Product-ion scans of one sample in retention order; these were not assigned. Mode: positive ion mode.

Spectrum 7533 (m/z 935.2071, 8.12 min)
 Product m/z    Intensity
      44.051          251
      70.068          251
      72.084          377
      84.045          377
      86.101         1000
     104.050          251
     120.080          251
     136.077          251
     159.086          251
     244.092          503
     357.159          377
     470.246          629
     709.348          377
     808.437          377

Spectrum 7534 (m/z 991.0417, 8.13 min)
 Product m/z    Intensity
      70.067          500
      74.064          500
     104.060          500
     114.059          750
     120.082          750
     136.081          750
     244.105          750
     319.219         1000
     357.149         1000
     358.161          750
     413.213          750
     442.245          750
     450.249          750
     957.522          750

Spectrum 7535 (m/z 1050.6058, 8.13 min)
 Product m/z    Intensity
      72.083         1000
      86.101          560
     218.158          373
     229.086          373
     244.103          747
     246.118          373
     319.214          933
     320.204          373
     357.196          560
     450.243          373
     451.266          373
     470.258          373
     471.240          373
     709.367          560

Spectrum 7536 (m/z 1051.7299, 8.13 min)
 Product m/z    Intensity
     147.113          241
     201.100          241
     244.096          601
     319.209         1000
     329.160          241
     357.159          361
     450.260          361
     470.252          481
     571.305          241
     581.294          361
     808.457          481
    1048.360          361
    1049.603          361
    1051.734          601

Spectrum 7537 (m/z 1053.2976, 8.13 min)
 Product m/z    Intensity
      44.051          500
      72.080          500
      86.101          750
     226.090          500
     244.103         1000
     319.221          750
     357.149          500
     450.251          500
     470.249          500
     542.785          500
     709.363          750
    1049.348          750
    1049.466          750
    1051.789          750

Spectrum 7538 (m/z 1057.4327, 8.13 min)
 Product m/z    Intensity
      86.097          667
     319.206          667
     470.237          667
     709.356          667
     795.911          667
    1043.193          667
    1048.355          667
    1050.226          667
    1050.978          667
    1052.044          667
    1052.819          667
    1053.171         1000
    1053.303          667
    1053.759          667

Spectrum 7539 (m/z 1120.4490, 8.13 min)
 Product m/z    Intensity
      86.096          500
     216.098          500
     218.150          750
     244.090          500
     319.221          750
     357.159          500
     451.248          500
     501.391          500
    1022.534          750
    1057.298         1000
    1057.572         1000
    1057.695         1000
    1057.832          750
    1061.378          750

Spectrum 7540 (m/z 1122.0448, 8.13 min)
 Product m/z    Intensity
     184.087          112
     218.152          112
     244.101          112
     288.138          112
     319.214          224
     357.188          112
     458.201          112
     470.230          112
    1119.164          168
    1119.578          168
    1120.077          168
    1120.321          224
    1120.524          224
    1122.039         1000

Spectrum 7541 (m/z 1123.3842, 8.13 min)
 Product m/z    Intensity
      84.048          400
     229.096          600
     319.219          400
     530.220          400
     883.971          400
    1002.531          400
    1022.354          400
    1026.213          400
    1060.586          400
    1060.975          400
    1061.364          600
    1085.574          400
    1120.707          800
    1120.862         1000

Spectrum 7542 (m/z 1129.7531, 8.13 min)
 Product m/z    Intensity
     183.156          103
     274.152          103
    1119.973          103
    1120.858          103
    1121.065          103
    1121.582          103
    1122.053          103
    1122.241          103
    1123.249          204
    1123.390          256
    1123.513         1000
    1123.626          205
    1123.791          103
    1123.974          103

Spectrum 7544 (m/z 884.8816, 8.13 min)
 Product m/z    Intensity
      70.072          500
      72.083         1000
      84.048          500
      86.101         1000
      91.063          500
     102.060          750
     120.083          750
     136.079          500
     229.096          500
     244.107          500
     357.146          750
     405.926          500
     470.243          750
     581.308         1000

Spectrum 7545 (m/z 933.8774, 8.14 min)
 Product m/z    Intensity
      72.081          745
      84.044          596
      86.099         1000
     104.058          447
     120.082          447
     136.081          447
     218.158          447
     244.099          943
     319.206          596
     343.164          447
     357.167          745
     358.156          447
     581.301          596
     709.378          447

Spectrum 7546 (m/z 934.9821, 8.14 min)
 Product m/z    Intensity
      72.081          816
      86.098         1000
     102.060          418
     104.057          522
     114.058          313
     120.082          418
     186.091          313
     244.107          418
     319.211          313
     450.249          313
     470.240          629
     581.301          313
     709.363          522
     808.445          313

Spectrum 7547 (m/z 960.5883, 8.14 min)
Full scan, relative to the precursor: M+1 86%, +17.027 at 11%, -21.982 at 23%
 Product m/z    Intensity
      73.080           73
     244.107           37
     246.105           37
     254.151           37
     307.384           37
     312.659           37
     319.204           37
     327.749           37
     357.159           73
     407.193           37
     425.220           37
     808.437           73
     944.486          110
     960.586         1000

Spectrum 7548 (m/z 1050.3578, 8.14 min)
 Product m/z    Intensity
      72.084          295
      86.098          737
     120.076          295
     218.160          442
     244.105          442
     319.211         1000
     357.157          442
     450.254          589
     470.249          442
     709.363          442
     960.586          737
     972.523          442
    1022.354          442
    1048.273          442

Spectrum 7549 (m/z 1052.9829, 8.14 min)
 Product m/z    Intensity
     244.107          158
     319.221          238
     343.177          158
     357.159          238
     450.269          158
     458.201          158
     470.243          238
     709.359          238
    1012.327          238
    1049.179          238
    1049.420          238
    1050.805          238
    1050.969          317
    1052.988         1000

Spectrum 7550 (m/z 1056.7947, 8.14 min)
 Product m/z    Intensity
     184.078          667
     327.134          333
     330.140          333
     357.159         1000
     470.243          667
     972.321          667
    1050.664          667
    1051.712         1000
    1051.899          667
    1052.040          667
    1052.979          667
    1053.125          667
    1053.298         1000
    1053.613          667

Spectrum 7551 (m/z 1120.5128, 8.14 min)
 Product m/z    Intensity
     171.120          233
     184.074          233
     244.101          233
     319.214          233
     357.202          233
     613.170          233
    1022.543          233
    1022.700          233
    1038.772          233
    1053.371          233
    1054.987          233
    1055.653          233
    1056.850          233
    1120.514         1000

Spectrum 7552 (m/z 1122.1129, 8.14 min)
 Product m/z    Intensity
     184.107          201
     218.158          201
     229.090          302
     319.219          201
     320.206          201
     357.146          201
     358.151          201
     470.240          302
     536.230          201
     581.294          201
     710.382          201
     972.720          201
    1120.368         1000
    1120.514          400

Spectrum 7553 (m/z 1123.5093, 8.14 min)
 Product m/z    Intensity
      72.081           85
      88.047           85
     184.082           85
     244.101          169
     357.154           85
     571.294           85
     581.311           85
     958.618           85
    1086.593           85
    1109.388           85
    1109.791           85
    1120.876          127
    1121.451          127
    1121.987         1000

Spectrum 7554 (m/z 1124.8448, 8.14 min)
 Product m/z    Intensity
     184.080          250
     229.088          250
     319.216          500
     357.157          500
    1037.748          500
    1076.010          500
    1119.512          500
    1120.161          500
    1121.305          500
    1121.629          500
    1121.794          500
    1121.973          500
    1122.260          500
    1122.387         1000

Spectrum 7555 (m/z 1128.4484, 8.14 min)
 Product m/z    Intensity
     364.806          500
     386.372          500
     393.482          500
     426.081          500
     459.962          500
     467.237          500
     614.194         1000
    1114.449         1000
    1122.547         1000
    1124.531         1000
    1124.761         1000
    1124.922         1000
    1125.176         1000
    1125.648         1000

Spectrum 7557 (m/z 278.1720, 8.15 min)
 Product m/z    Intensity
      45.026          200
      58.031          200
      62.033          200
      70.068          200
      76.043          200
      84.046         1000
      85.024          200
      98.984          400
     104.136          200
     116.108          200
     122.066          200
     127.049          200
     240.175          400
     250.744          400

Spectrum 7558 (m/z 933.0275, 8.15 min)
 Product m/z    Intensity
      70.067          500
      86.101          500
     141.077          500
     171.101          500
     173.057          500
     181.100          500
     187.076         1000
     201.098          500
     215.142          500
     229.132          500
     245.020          500
     320.211         1000
     470.231         1000
     911.832         1000

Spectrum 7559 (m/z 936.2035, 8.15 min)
 Product m/z    Intensity
      72.083          618
      84.049          494
      86.098          494
     104.056          371
     114.061          494
     120.083         1000
     129.105          247
     136.081          247
     229.096          371
     244.103          371
     357.165          371
     358.167          371
     470.243          371
     933.140          371

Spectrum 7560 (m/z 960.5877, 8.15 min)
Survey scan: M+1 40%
 Product m/z    Intensity
     130.927           53
     136.078           53
     184.082           53
     187.076           27
     204.081           27
     214.903           27
     226.045           53
     229.071           27
     237.827           27
     239.010           27
     377.824           53
     871.958           53
     917.315           53
     960.595         1000

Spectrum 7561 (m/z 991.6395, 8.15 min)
 Product m/z    Intensity
      72.083          667
      86.098          500
     101.075          500
     102.055          333
     104.058          333
     114.059          333
     120.086          333
     137.096          333
     242.153          500
     244.099          500
     450.249          500
     470.243         1000
     709.352          500
     960.595          944

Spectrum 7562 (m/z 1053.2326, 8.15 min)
 Product m/z    Intensity
      51.950          500
      72.081          500
      86.099          500
     104.057          500
     147.118          500
     319.211          750
     357.165          500
     358.161          500
     458.183          500
     470.246          750
     709.367          500
    1050.650          750
    1050.919          750
    1053.235         1000

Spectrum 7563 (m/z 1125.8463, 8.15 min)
 Product m/z    Intensity
     184.080         1000
     244.101         1000
     414.236         1000
     591.278         1000
     662.829         1000
     758.443         1000
     913.140         1000
    1051.963         1000
    1052.610         1000
    1052.984         1000
    1053.098         1000
    1053.449         1000
    1053.618         1000
    1072.947         1000

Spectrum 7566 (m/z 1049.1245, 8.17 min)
 Product m/z    Intensity
     175.127          219
     177.975          219
     184.080          438
     189.858          219
     191.788          219
     204.093          344
     222.114          219
     226.092          219
     235.007          219
     384.161          344
     613.168          344
    1014.426          344
    1032.414          438
    1049.121         1000

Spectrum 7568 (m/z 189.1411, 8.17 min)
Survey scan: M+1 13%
 Product m/z    Intensity
      41.039           22
      60.059           22
      67.056           54
      69.073           22
      70.067          177
      71.051           22
      84.084         1000
      85.070           72
      86.098           72
     106.909           77
     116.069           44
     126.110           33
     130.091           44
     144.120          294

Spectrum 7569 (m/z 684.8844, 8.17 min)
 Product m/z    Intensity
      70.066          115
      86.097          142
     129.104          156
     148.065           94
     402.226           72
     635.348          383
     638.956           90
     655.574          701
     655.775         1000
     655.973          736
     656.171          164
     656.384          269
     661.369          212
     661.575           90

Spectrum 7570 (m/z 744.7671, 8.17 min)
 Product m/z    Intensity
      70.069           21
     101.077           21
     102.061           21
     136.063           21
     184.158           21
     508.025           42
     509.027           32
     604.060           32
     605.051           68
     652.375           32
     655.779          142
     655.973          120
     661.170           32
     744.770         1000

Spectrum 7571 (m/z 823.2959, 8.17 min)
 Product m/z    Intensity
      70.066           14
      86.098           22
     129.108           14
     181.176           14
     226.124           14
     240.147           14
     244.138           14
     708.908           22
     744.440           22
     744.766           29
     745.100           22
     820.921           36
     821.078           22
     823.299         1000

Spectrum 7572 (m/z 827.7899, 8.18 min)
 Product m/z    Intensity
     773.676           16
     810.461           46
     810.621           57
     810.793           71
     823.311           15
     823.472           91
     823.625           87
     823.795           45
     824.961           37
     825.126           59
     825.288           40
     825.570           27
     827.797         1000

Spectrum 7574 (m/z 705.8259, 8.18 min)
 Product m/z    Intensity
      70.068          273
      84.082          409
      86.102          679
     104.057          273
     114.058          546
     129.107         1000
     187.080          273
     213.098          409
     224.171          273
     226.134          273
     226.747          273
     569.291          546
     700.334          409
     705.826          409

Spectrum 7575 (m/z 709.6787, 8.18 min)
 Product m/z    Intensity
      60.046          199
     106.053         1000
     129.103          178
     635.350          207
     655.569          466
     655.771          691
     655.979          401
     656.177          217
     661.166          266
     661.372          361
     661.578          334
     707.250          422
     707.395          304
     707.534          224

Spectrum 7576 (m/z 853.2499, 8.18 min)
 Product m/z    Intensity
      86.098         1000
     106.053          335
     223.120          184
     287.151          184
     655.576          508
     655.785          230
     655.976          184
     810.288          230
     810.448          344
     810.616          517
     810.792          459
     822.430          304
     830.948          644
     831.451          254

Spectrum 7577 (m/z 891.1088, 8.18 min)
 Product m/z    Intensity
     136.077          666
     230.942          333
     598.858          666
     647.677          666
     683.356          666
     769.124          666
     793.062         1000
     827.969          666
     832.456          666
     841.951          666
     848.091          666
     868.599         1000
     875.118          666
     882.263          666

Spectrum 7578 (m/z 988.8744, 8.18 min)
 Product m/z    Intensity
      86.096          500
     129.108          750
     244.035          500
     244.140          500
     319.209          500
     868.421          500
     890.908          500
     891.311          500
     891.500          500
     927.596          500
     931.856          500
     956.522         1000
     965.676          500
     967.375          500

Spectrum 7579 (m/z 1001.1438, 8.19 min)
 Product m/z    Intensity
      72.084           31
     184.082           15
     188.119           15
     204.048           15
     244.101           31
     470.239           31
     988.369           31
     988.563           61
     988.762           93
     988.983           61
     989.177           31
     989.571           31
     997.722           31
    1001.138         1000

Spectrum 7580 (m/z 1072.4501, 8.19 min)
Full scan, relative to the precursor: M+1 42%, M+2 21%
 Product m/z    Intensity
     184.085          290
     354.119          290
     681.451          290
     708.297          290
     852.324          435
     870.344          965
     993.545          290
     994.152          290
     998.139          290
    1000.952          435
    1001.156          724
    1001.348          724
    1001.548          435
    1054.443         1000

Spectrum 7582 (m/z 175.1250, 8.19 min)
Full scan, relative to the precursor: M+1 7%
 Product m/z    Intensity
      60.057           98
      70.067         1000
      71.051           15
      72.083           18
     116.076           26
     130.103           24

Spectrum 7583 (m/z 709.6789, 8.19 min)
 Product m/z    Intensity
      60.046          209
      70.068          315
     106.053         1000
     635.148          199
     655.573          600
     655.771          840
     655.972          437
     656.174          278
     657.770          237
     661.177          216
     661.372          338
     707.242          357
     707.392          379
     707.534          228

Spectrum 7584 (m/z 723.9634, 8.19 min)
 Product m/z    Intensity
      70.065          230
      84.087          230
     106.050         1000
     129.105          307
     217.086          230
     585.262          230
     635.350          307
     638.755          307
     655.566          384
     655.778          671
     655.976          989
     656.181          384
     661.574          384
     707.395          307

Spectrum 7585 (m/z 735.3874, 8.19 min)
 Product m/z    Intensity
      60.046          800
      70.067          600
      84.082          400
      86.098          400
     102.055          400
     106.055         1000
     129.111          400
     217.097          400
     436.265          400
     491.225          400
     655.774          800
     655.976          600
     656.177         1000
     661.372          600

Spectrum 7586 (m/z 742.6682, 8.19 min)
 Product m/z    Intensity
      70.067         1000
      84.082         1000
     143.087          500
     178.943          500
     184.078          500
     187.080          500
     190.110          500
     217.086         1000
     227.116          500
     260.329          500
     284.142          500
     565.337         1000
     645.015         1000
     707.380         1000

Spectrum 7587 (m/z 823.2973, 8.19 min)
 Product m/z    Intensity
      86.097          103
     226.117           34
     357.191           34
     707.829           69
     742.156           69
     742.420          103
     742.665           69
     742.899           69
     805.961           69
     810.612           69
     820.960           69
     821.089           69
     821.246           69
     823.293         1000

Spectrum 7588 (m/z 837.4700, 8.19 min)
 Product m/z    Intensity
     148.065           26
     184.072           26
     204.935           26
     341.118           26
     366.142           26
     530.174           26
     805.949           53
     811.917           53
     823.301          131
     823.471         1000
     823.624          917
     823.801          264
     823.967          105
     837.471          302

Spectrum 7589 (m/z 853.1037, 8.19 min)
 Product m/z    Intensity
      70.066          147
      86.101          295
     223.114          147
     287.156          147
     657.132          147
     823.297          221
     823.458          295
     823.624          602
     823.805         1000
     823.963          295
     824.140          147
     837.455          147
     837.784          221
     837.967          147

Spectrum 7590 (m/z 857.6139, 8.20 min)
 Product m/z    Intensity
     823.640           75
     823.805           75
     824.140           75
     827.791           75
     827.961          113
     828.123         1000
     828.305          912
     828.459          800
     828.624          839
     828.782          150
     841.107           75
     841.466           75
     841.604           75
     841.771           75

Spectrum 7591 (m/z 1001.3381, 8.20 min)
 Product m/z    Intensity
     165.081           31
     179.062           63
     217.142           63
     812.237           63
     827.961           63
     828.119          157
     828.297          157
     828.467           94
     828.633          126
     828.790           94
     857.786           63
     900.515           63
     997.726           63
    1001.330         1000

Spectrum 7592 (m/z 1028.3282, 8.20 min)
 Product m/z    Intensity
     900.173          500
     993.146          500
     993.359         1000
     993.562         1000
     993.748          750
     999.507          500
    1000.925          500
    1001.156          500
    1001.365         1000
    1001.543         1000
    1001.717          750
    1001.952          500
    1005.332          500
    1008.739          500

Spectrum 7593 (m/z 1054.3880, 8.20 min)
 Product m/z    Intensity
     305.194           21
     867.039           42
     870.385           42
     894.923           42
     984.983           42
     988.351           42
     993.363           42
     993.549           83
     993.731           42
    1008.917           42
    1028.258           42
    1028.528           42
    1051.155           42
    1054.402         1000

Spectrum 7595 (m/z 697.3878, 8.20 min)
 Product m/z    Intensity
      57.012          333
      84.082         1000
     129.081          333
     130.058          333
     148.079          333
     187.087          667
     188.771          333
     326.087          333
     331.285          333
     362.724          333
     528.028          333
     539.855          333
     564.292          333
     661.336          667

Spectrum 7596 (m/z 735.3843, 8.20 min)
 Product m/z    Intensity
      44.051          500
      60.044          500
      70.066          750
      84.048          750
     102.055          500
     106.052         1000
     217.150          500
     610.122          500
     635.552          500
     637.140          500
     648.560          500
     655.569          750
     655.771         1000
     655.969          750

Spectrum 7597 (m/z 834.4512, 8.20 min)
 Product m/z    Intensity
     355.072           40
     357.071           40
     505.102           40
     517.984           40
     707.538          119
     707.814           80
     737.694           80
     807.606           80
     810.788           80
     810.956           80
     831.613          119
     831.783           80
     832.002           80
     834.456         1000

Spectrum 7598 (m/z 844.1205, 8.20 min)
 Product m/z    Intensity
     484.285           66
     707.399           66
     810.776           99
     825.932           66
     827.779           99
     827.973          133
     828.123          653
     828.285          575
     834.286          166
     834.456          312
     834.619         1000
     834.781          671
     834.943           99
     840.964           66

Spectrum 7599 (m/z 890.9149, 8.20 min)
 Product m/z    Intensity
      85.879           64
      86.094           64
     124.983           64
     127.128           64
     147.114           64
     827.787          422
     827.957         1000
     828.123          387
     828.301          318
     828.455          191
     833.843          127
     834.623          191
     844.620          127
     890.921          318

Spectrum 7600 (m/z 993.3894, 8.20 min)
 Product m/z    Intensity
     827.953          600
     890.917          600
     891.298          600
     972.347          800
     989.955          600
     990.349          600
     990.477         1000
     990.681          800
     990.831          600

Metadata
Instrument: ABI Sciex 6600 TripleTOF
Preparation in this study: Cells extracted with acetonitrile:methanol:water 2:2:1 with labeled internal standards, homogenized, sonicated, dried, reconstituted in 50% acetonitrile; HILIC (BEH Amide) UPLC with TripleTOF 6600 IDA, positive mode.
Run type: pooled QC
This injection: material: Breast cancer cells; chromatography: Reversed phase; ACQUITY UPLC BEH Amide (100 x 2.1mm,1.7um); treatment: quality control; sample source: MCF-7 cell
Title: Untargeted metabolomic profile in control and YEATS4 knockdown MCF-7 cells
